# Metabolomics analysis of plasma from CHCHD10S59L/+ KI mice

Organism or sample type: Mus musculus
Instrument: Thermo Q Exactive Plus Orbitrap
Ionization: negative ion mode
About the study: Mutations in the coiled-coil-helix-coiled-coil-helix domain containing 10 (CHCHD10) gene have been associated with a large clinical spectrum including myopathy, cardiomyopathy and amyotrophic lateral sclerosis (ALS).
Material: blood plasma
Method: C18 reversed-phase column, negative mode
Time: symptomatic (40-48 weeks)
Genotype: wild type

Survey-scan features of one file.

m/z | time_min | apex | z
352.250 | 11.59 | 6.3e5 | 1
157.086 | 11.59 | 5.3e5 | -
346.216 | 11.59 | 2.3e5 | -
341.234 | 11.60 | 4.5e5 | 1
303.218 | 11.60 | 2.3e5 | -
338.196 | 11.61 | 6.0e5 | 1
201.149 | 11.61 | 5.1e5 | 1
239.165 | 11.61 | 3.2e5 | -
229.181 | 11.61 | 7.7e5 | 1
309.208 | 11.62 | 1.2e6 | 1
543.256 | 11.63 | 6.8e5 | 1
611.244 | 11.63 | 2.8e5 | -
537.239 | 11.63 | 2.0e5 | 1
387.239 | 11.64 | 4.0e5 | 1
283.155 | 11.64 | 2.2e5 | -
253.145 | 11.64 | 5.9e5 | 1
342.229 | 11.64 | 3.6e5 | -
171.102 | 11.64 | 2.7e5 | -
315.196 | 11.64 | 2.2e5 | -
644.322 | 11.64 | 2.1e5 | -
293.213 | 11.65 | 7.3e5 | -
405.265 | 11.65 | 5.1e5 | 1
351.179 | 11.65 | 5.0e5 | 1
118.926 | 11.65 | 3.1e5 | -
473.253 | 11.65 | 1.0e6 | 1
511.249 | 11.65 | 1.1e6 | 1
415.274 | 11.65 | 4.5e5 | 1
541.240 | 11.65 | 3.5e5 | 1
493.291 | 11.65 | 2.4e5 | 1
389.255 | 11.65 | 2.4e5 | -
395.206 | 11.66 | 7.4e5 | 1
395.292 | 11.66 | 5.7e5 | 1
379.211 | 11.66 | 5.4e5 | 1
373.203 | 11.66 | 3.6e5 | -
211.134 | 11.66 | 2.7e5 | -
208.098 | 11.66 | 2.3e5 | -
245.176 | 11.66 | 2.0e5 | -
307.192 | 11.67 | 9.4e5 | -
344.244 | 11.67 | 2.7e5 | -
473.328 | 11.67 | 2.1e5 | -
263.166 | 11.67 | 2.1e5 | -
237.150 | 11.67 | 4.5e5 | 1
281.137 | 11.68 | 4.9e5 | -
285.208 | 11.68 | 3.9e5 | -
197.118 | 11.68 | 2.5e5 | -
463.194 | 11.68 | 2.1e5 | -
308.195 | 11.68 | 2.0e5 | -
225.149 | 11.69 | 4.0e5 | 1
254.176 | 11.69 | 4.0e5 | 1
421.222 | 11.70 | 4.6e5 | 1
282.208 | 11.70 | 4.2e5 | -
273.208 | 11.71 | 7.1e5 | -
241.145 | 11.71 | 4.4e5 | 1
118.926 | 11.71 | 2.6e5 | -
331.192 | 11.71 | 2.5e5 | 1
437.291 | 11.71 | 2.2e5 | -
267.124 | 11.71 | 2.4e5 | -
316.250 | 11.72 | 1.0e6 | 1
351.218 | 11.72 | 1.1e6 | 1
411.238 | 11.72 | 7.0e5 | 1
398.177 | 11.72 | 6.5e5 | 1
286.052 | 11.72 | 5.6e5 | -
255.054 | 11.72 | 2.4e5 | -
419.206 | 11.72 | 2.4e5 | 1
251.165 | 11.72 | 2.0e5 | -
357.208 | 11.72 | 2.0e5 | -
225.111 | 11.73 | 1.2e6 | 1
355.069 | 11.73 | 6.1e5 | 1
293.099 | 11.73 | 5.6e5 | -
361.086 | 11.73 | 5.4e5 | 1
423.057 | 11.73 | 4.5e5 | -
429.074 | 11.73 | 3.7e5 | -
305.054 | 11.73 | 3.5e5 | -
491.044 | 11.73 | 2.9e5 | -
253.181 | 11.73 | 2.1e5 | -
114.989 | 11.73 | 2.0e5 | -
157.122 | 11.74 | 7.5e5 | -
287.082 | 11.74 | 7.2e5 | 1
193.086 | 11.74 | 2.8e5 | -
342.229 | 11.74 | 3.2e5 | -
313.203 | 11.74 | 2.0e5 | -
131.943 | 11.74 | 8.6e5 | 1
517.131 | 11.74 | 3.0e5 | 1
157.011 | 11.74 | 2.8e5 | -
499.172 | 11.75 | 1.2e6 | 1
379.297 | 11.75 | 3.7e5 | -
403.213 | 11.75 | 2.3e5 | -
493.291 | 11.75 | 2.0e5 | -
415.274 | 11.75 | 6.2e5 | 1
344.244 | 11.76 | 3.6e5 | 1
554.311 | 11.76 | 2.7e5 | 1
315.218 | 11.76 | 1.9e5 | -
256.192 | 11.76 | 7.9e5 | 1
102.956 | 11.76 | 6.4e5 | -
351.179 | 11.76 | 4.5e5 | 1
622.337 | 11.76 | 3.9e5 | 1
339.218 | 11.77 | 4.9e5 | 1
249.150 | 11.77 | 3.2e5 | 1
354.229 | 11.77 | 4.2e5 | 1
308.224 | 11.77 | 2.3e5 | -
365.195 | 11.78 | 5.0e5 | 1
381.192 | 11.78 | 3.1e5 | 1
464.302 | 11.78 | 2.5e5 | 1
429.250 | 11.78 | 7.8e5 | -
347.146 | 11.78 | 4.8e5 | 1
343.203 | 11.78 | 2.7e5 | -
455.275 | 11.80 | 4.3e5 | 1
523.262 | 11.80 | 2.4e5 | -
556.326 | 11.81 | 3.3e5 | 1
620.321 | 11.82 | 5.7e5 | -
269.176 | 11.82 | 4.9e5 | 1
118.926 | 11.82 | 2.9e5 | -
117.918 | 11.82 | 8.0e5 | -
366.265 | 11.84 | 2.2e5 | -
466.256 | 11.85 | 7.0e5 | -
391.286 | 11.86 | 4.0e5 | 1
315.197 | 11.86 | 3.2e5 | 1
281.176 | 11.86 | 2.5e5 | -
333.208 | 11.86 | 8.8e5 | 1
459.274 | 11.86 | 3.6e5 | 1
117.918 | 11.87 | 7.8e5 | -
359.264 | 11.87 | 5.0e5 | 1
253.181 | 11.88 | 2.0e5 | -
340.250 | 11.88 | 2.0e5 | -
377.195 | 11.88 | 1.0e6 | 1
355.211 | 11.88 | 5.8e5 | 1
445.183 | 11.88 | 3.3e5 | 1
169.086 | 11.88 | 2.4e5 | -
209.118 | 11.89 | 2.5e5 | -
284.223 | 11.89 | 2.2e5 | -
377.234 | 11.89 | 3.6e5 | 1
241.181 | 11.90 | 8.7e5 | -
197.118 | 11.90 | 2.3e5 | -
349.203 | 11.90 | 6.5e5 | -
375.218 | 11.90 | 2.8e5 | -
439.318 | 11.90 | 2.3e5 | 1
311.185 | 11.91 | 6.4e5 | 1
433.182 | 11.91 | 5.3e5 | 1
379.172 | 11.91 | 2.0e5 | -
379.224 | 11.91 | 3.1e5 | -
501.170 | 11.91 | 2.3e5 | 1
291.161 | 11.91 | 6.5e5 | 1
487.344 | 11.92 | 3.6e5 | 1
716.302 | 11.92 | 3.6e5 | 1
349.239 | 11.92 | 2.8e5 | -
342.229 | 11.92 | 2.5e5 | -
648.314 | 11.93 | 9.1e5 | 1
483.363 | 11.93 | 2.1e5 | -
646.298 | 11.95 | 7.9e5 | 1
117.918 | 11.95 | 7.6e5 | -
283.153 | 11.95 | 5.7e5 | 1
353.234 | 11.95 | 5.7e5 | -
201.149 | 11.95 | 4.8e5 | -
714.286 | 11.95 | 3.2e5 | 1
602.311 | 11.95 | 3.8e5 | 1
301.239 | 11.95 | 2.9e5 | -
348.232 | 11.95 | 1.9e5 | -
644.322 | 11.96 | 2.0e5 | -
118.926 | 11.97 | 2.4e5 | -
270.208 | 11.98 | 5.8e5 | 1
253.145 | 11.98 | 2.4e5 | -
327.218 | 11.99 | 6.8e5 | 1
441.181 | 11.99 | 4.9e5 | -
509.169 | 11.99 | 2.8e5 | -
315.182 | 11.99 | 1.9e5 | -
515.186 | 12.00 | 5.7e5 | 1
279.160 | 12.00 | 3.8e5 | 1
583.174 | 12.00 | 2.4e5 | 1
417.228 | 12.00 | 2.2e5 | 1
307.153 | 12.00 | 8.2e5 | 1
375.141 | 12.00 | 2.7e5 | -
409.133 | 12.01 | 4.9e5 | 1
439.166 | 12.01 | 4.2e5 | -
391.138 | 12.01 | 3.3e5 | 1
643.420 | 12.01 | 2.5e5 | 1
621.438 | 12.01 | 1.9e5 | 1
117.918 | 12.01 | 8.7e5 | -
355.211 | 12.01 | 6.1e5 | -
507.153 | 12.01 | 3.4e5 | 1
250.112 | 12.01 | 2.8e5 | 1
259.065 | 12.01 | 2.4e5 | -
345.184 | 12.01 | 2.4e5 | -
411.149 | 12.01 | 2.2e5 | -
581.158 | 12.01 | 2.2e5 | -
369.182 | 12.01 | 2.1e5 | -
423.199 | 12.01 | 2.0e5 | -
209.118 | 12.02 | 7.8e5 | 1
513.170 | 12.02 | 4.7e5 | -
359.245 | 12.02 | 2.3e5 | -
359.208 | 12.02 | 2.0e5 | -
241.181 | 12.02 | 4.1e5 | -
227.165 | 12.03 | 3.6e5 | -
117.918 | 12.03 | 7.2e5 | -
314.242 | 12.03 | 4.1e5 | 1
437.291 | 12.03 | 1.0e6 | 1
391.286 | 12.04 | 5.2e5 | 1
118.926 | 12.04 | 3.2e5 | -
459.274 | 12.04 | 2.8e5 | 1
285.208 | 12.04 | 3.5e5 | -
333.208 | 12.05 | 5.7e5 | -
